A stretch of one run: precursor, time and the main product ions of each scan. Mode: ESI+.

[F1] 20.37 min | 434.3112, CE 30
74.0963: 0.15 / 88.1119: 1.00 / 102.1278: 0.14 / 209.1962: 0.12

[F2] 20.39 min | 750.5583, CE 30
88.1119: 1.00 / 89.1153: 0.03 / 102.1277: 0.04 / 246.7747: 0.02 / 539.6992: 0.02 / 692.0062: 0.02

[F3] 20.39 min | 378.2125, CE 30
56.9367: 0.30 / 74.0967: 0.29 / 88.1119: 1.00 / 326.7546: 0.33 / 353.2261: 0.29 / 369.0728: 0.29

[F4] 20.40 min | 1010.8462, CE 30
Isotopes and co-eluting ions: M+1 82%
111.1171: 0.19 / 310.3099: 0.76 / 589.5574: 0.10 / 591.5723: 0.07 / 603.5715: 1.00 / 604.5706: 0.11 / 884.4556: 0.07

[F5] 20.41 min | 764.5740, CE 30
88.1119: 1.00 / 89.1152: 0.02 / 102.1275: 0.18

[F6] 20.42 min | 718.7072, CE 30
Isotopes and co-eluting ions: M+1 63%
81.0699: 0.71 / 88.1125: 0.78 / 102.1274: 0.77 / 109.1011: 1.00 / 111.1161: 0.86 / 216.8963: 0.72 / 643.5543: 0.81 / 663.8113: 0.70

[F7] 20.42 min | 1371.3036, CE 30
144.0210: 0.97 / 186.6071: 0.96 / 836.1763: 1.00 / 1110.8453: 0.98

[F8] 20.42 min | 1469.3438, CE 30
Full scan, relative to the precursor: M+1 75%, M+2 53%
170.0864: 0.83 / 227.0176: 0.85 / 240.8285: 0.87 / 292.3101: 0.82 / 454.8935: 0.86 / 484.6888: 1.00 / 1047.2324: 0.85 / 1149.5652: 0.81 / 1216.3929: 0.82 / 1217.7794: 0.81

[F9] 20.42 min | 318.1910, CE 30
52.0504: 0.93 / 53.3167: 0.97 / 92.2338: 1.00 / 119.7764: 0.99 / 165.9340: 0.94 / 166.8508: 0.88

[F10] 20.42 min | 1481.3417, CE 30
715.1916: 0.90 / 882.1116: 1.00

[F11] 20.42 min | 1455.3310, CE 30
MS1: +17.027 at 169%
235.0220: 0.69 / 351.9568: 1.00 / 359.9668: 0.73 / 1239.6168: 0.93 / 1442.3256: 0.80

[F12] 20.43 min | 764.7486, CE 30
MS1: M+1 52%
88.1119: 1.00 / 89.1152: 0.04 / 102.1275: 0.32

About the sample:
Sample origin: Caenorhabditis elegans
MS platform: Thermo Orbitrap ID-X Tribrid
Medium: NGM plates with OP50, 51 mM NaCl
Time: day 1 adult
Method: positive mode lipidomics, C18
Genotype: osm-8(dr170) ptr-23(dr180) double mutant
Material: whole worms (day 1 adults)
Run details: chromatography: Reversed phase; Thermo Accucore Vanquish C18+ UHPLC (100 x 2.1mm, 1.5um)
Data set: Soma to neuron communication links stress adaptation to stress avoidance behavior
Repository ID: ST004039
